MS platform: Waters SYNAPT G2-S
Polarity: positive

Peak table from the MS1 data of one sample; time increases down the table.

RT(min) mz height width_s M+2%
3.53 782.147 1.1e3 42 -
3.59 482.359 6.0e3 26 -
3.59 414.320 5.6e3 26 -
3.59 508.280 3.7e3 30 -
3.59 191.048 2.4e3 30 -
3.59 706.130 1.8e3 101 -
3.59 846.543 1.6e3 25 -
3.59 400.233 1.4e3 16 -
3.59 832.569 1.2e3 42 -
3.59 149.024 9.5e2 42 -
3.67 484.280 4.1e3 37 -
3.67 468.307 3.6e3 26 -
3.67 158.118 1.7e3 21 -
3.67 125.071 1.2e3 42 -
3.67 481.229 1.1e3 30 -
3.67 257.113 1.0e3 21 -
3.74 540.247 7.6e3 42 -
3.74 464.312 5.6e3 26 -
3.74 627.532 5.4e3 26 -
3.74 836.538 1.8e3 47 -
3.74 651.532 1.5e3 63 -
3.74 412.305 1.4e3 17 -
3.74 221.084 1.3e3 164 -
3.74 233.078 1.3e3 47 -
3.82 500.277 5.0e3 38 -
3.82 599.501 3.4e3 43 -
3.82 462.297 3.1e3 52 -
3.82 808.511 1.8e3 38 -
3.82 337.274 1.7e3 47 -
3.82 538.228 1.7e3 26 -
3.88 478.291 7.1e3 30 -
3.88 518.262 4.7e3 33 -
3.88 516.245 4.4e3 30 -
3.88 388.304 3.8e3 21 -
3.88 524.273 2.9e3 51 -
3.88 114.066 2.9e3 16 -
3.88 625.517 2.0e3 51 -
3.88 461.256 1.9e3 51 -
3.88 460.282 1.8e3 38 -
3.88 721.493 1.7e3 38 -
3.88 282.051 1.2e3 159 -
3.88 538.162 1.2e3 97 -
3.88 112.896 9.0e2 35 -
3.96 514.229 7.5e3 21 -
3.96 828.547 5.8e3 25 -
3.96 507.247 5.2e3 25 -
3.96 822.532 5.1e3 25 -
3.96 431.276 4.8e3 30 -
3.96 556.280 4.7e3 30 -
3.96 504.302 4.6e3 46 -
3.96 818.505 4.6e3 25 -
3.96 523.220 4.5e3 25 -
3.96 289.039 4.2e3 21 -
3.96 794.505 3.9e3 21 -
3.96 558.234 3.0e3 43 -
3.96 824.546 3.0e3 33 -
3.96 506.261 2.9e3 30 -
3.96 710.122 2.8e3 42 -
3.96 578.199 2.8e3 21 -
3.96 222.020 2.7e3 16 -
3.96 562.227 2.6e3 35 -
3.96 433.232 2.2e3 17 -
3.96 588.341 2.2e3 17 -
3.96 556.218 2.1e3 26 -
3.96 576.341 2.1e3 38 -
3.96 288.216 2.0e3 16 -
3.96 540.307 1.8e3 17 -
3.96 220.133 1.8e3 33 -
3.96 802.531 1.8e3 38 -
3.96 798.312 1.6e3 21 -
3.96 842.506 1.5e3 26 -
3.96 519.176 1.4e3 47 -
3.96 803.647 1.3e3 42 -
3.96 709.127 1.3e3 38 -
3.96 282.278 1.2e3 30 -
3.96 490.290 1.2e3 30 -
4.02 485.261 7.1e3 30 -
4.02 527.091 6.9e3 21 -
4.02 487.278 6.5e3 25 -
4.02 548.308 6.2e3 25 -
4.02 531.246 6.0e3 30 -
4.02 343.044 5.6e3 30 -
4.02 547.220 5.4e3 25 -
4.02 305.014 5.4e3 25 -
4.02 501.234 5.2e3 25 -
4.02 320.988 5.1e3 25 -
4.02 503.253 4.7e3 25 -
4.02 771.159 4.5e3 21 -
4.02 726.097 3.6e3 35 -
4.02 602.203 3.4e3 42 -
4.02 548.273 3.2e3 46 -
4.02 824.554 3.1e3 26 -
4.02 532.336 2.7e3 21 -
4.02 502.348 2.7e3 21 -
4.02 511.115 2.3e3 17 -
4.02 586.321 2.2e3 25 -
4.02 327.066 2.1e3 21 -
4.02 634.194 2.0e3 113 -
4.02 831.680 2.0e3 30 -
4.02 693.162 1.8e3 68 -
4.02 845.694 1.8e3 35 -
4.02 586.229 1.7e3 38 -
4.02 848.551 1.7e3 35 -
4.02 701.406 1.5e3 59 -
4.02 452.277 1.5e3 47 -
4.02 728.094 1.4e3 30 -
4.02 751.118 1.2e3 51 -
4.02 576.278 1.2e3 47 -
4.02 651.169 1.1e3 51 -
4.02 283.023 1.1e3 21 -
4.02 207.032 1.1e3 68 -
4.02 636.250 9.2e2 37 -
4.09 724.098 3.8e3 38 -
4.09 541.252 3.1e3 51 -
4.09 296.064 2.9e3 16 -
4.09 578.320 2.7e3 16 -
4.09 534.328 2.4e3 35 -
4.09 538.236 2.3e3 47 -
4.09 499.151 2.3e3 21 -
4.09 546.287 2.2e3 33 -
4.09 526.331 1.9e3 30 -
4.09 533.341 1.6e3 131 -
4.09 817.664 1.5e3 50 -
4.09 815.647 1.5e3 17 -
4.09 445.232 1.3e3 30 -
4.09 516.253 1.2e3 26 -
4.09 598.334 1.1e3 21 -
4.09 666.430 9.7e2 33 -
4.17 563.219 4.8e3 33 -
4.17 708.125 3.6e3 43 -
4.17 166.072 2.9e3 21 -
4.17 354.172 1.9e3 38 -
4.17 552.276 1.5e3 30 -
4.17 742.072 1.4e3 51 -
4.17 692.152 1.3e3 16 -
4.17 550.297 1.2e3 30 -
4.17 459.474 1.0e3 202 -
4.23 540.280 5.1e3 26 -
4.23 254.117 3.4e3 35 -
4.23 153.139 2.1e3 21 -
4.23 223.147 1.4e3 54 -
4.23 430.088 9.3e2 80 -
4.23 143.085 8.5e2 42 -
4.31 227.142 6.7e3 38 -
4.31 360.273 4.1e3 26 -
4.31 518.233 3.4e3 26 -
4.31 537.248 3.4e3 42 -
4.31 352.157 2.3e3 26 -
4.31 420.219 2.2e3 42 -
4.31 483.274 2.0e3 34 -
4.31 395.254 2.0e3 30 -
4.31 227.178 2.0e3 30 -
4.31 179.085 1.8e3 22 -
4.31 411.229 1.8e3 21 -
4.31 185.132 1.5e3 25 -
4.31 141.070 1.4e3 38 -
4.31 241.195 1.4e3 17 -
4.31 171.117 1.3e3 38 -
4.31 229.158 1.3e3 25 -
4.31 366.173 1.3e3 33 -
4.31 178.077 1.2e3 21 -
4.31 152.062 1.2e3 17 -
4.31 309.257 1.1e3 17 -
4.31 181.101 1.0e3 21 -
4.31 255.175 9.1e2 17 -
4.37 516.299 5.2e3 25 -
4.37 690.281 4.7e3 21 -
4.37 198.967 3.0e3 24 -
4.37 137.297 2.3e3 29 -
4.37 483.280 2.2e3 59 -
4.37 165.069 1.5e3 76 -
4.37 155.086 1.3e3 30 -
4.37 137.155 1.2e3 38 -
4.37 200.966 1.2e3 24 -
4.37 239.993 1.1e3 21 -
4.46 311.031 5.3e3 24 -
4.46 780.148 2.7e3 24 -
4.46 335.005 2.0e3 21 -
4.46 137.355 1.9e3 21 -
4.46 219.037 1.8e3 24 -
4.46 707.127 1.8e3 101 -
4.46 818.509 1.1e3 21 -
4.46 822.538 1.1e3 29 -
4.46 618.277 1.1e3 26 -
4.46 358.256 9.4e2 29 -
4.52 779.147 3.1e3 101 -
4.52 212.957 2.8e3 24 -
4.52 137.285 2.6e3 24 -
4.52 705.129 2.5e3 104 -
4.52 135.067 2.2e3 24 -
4.52 174.993 1.9e3 21 -
4.52 137.221 1.8e3 21 -
4.52 409.281 1.7e3 50 -
4.52 295.053 1.6e3 17 -
4.52 450.266 1.4e3 33 -
4.58 137.320 4.0e3 38 -
4.58 137.301 3.0e3 29 -
4.58 634.252 2.6e3 34 -
4.58 781.147 2.2e3 109 -
4.58 137.345 2.0e3 24 -
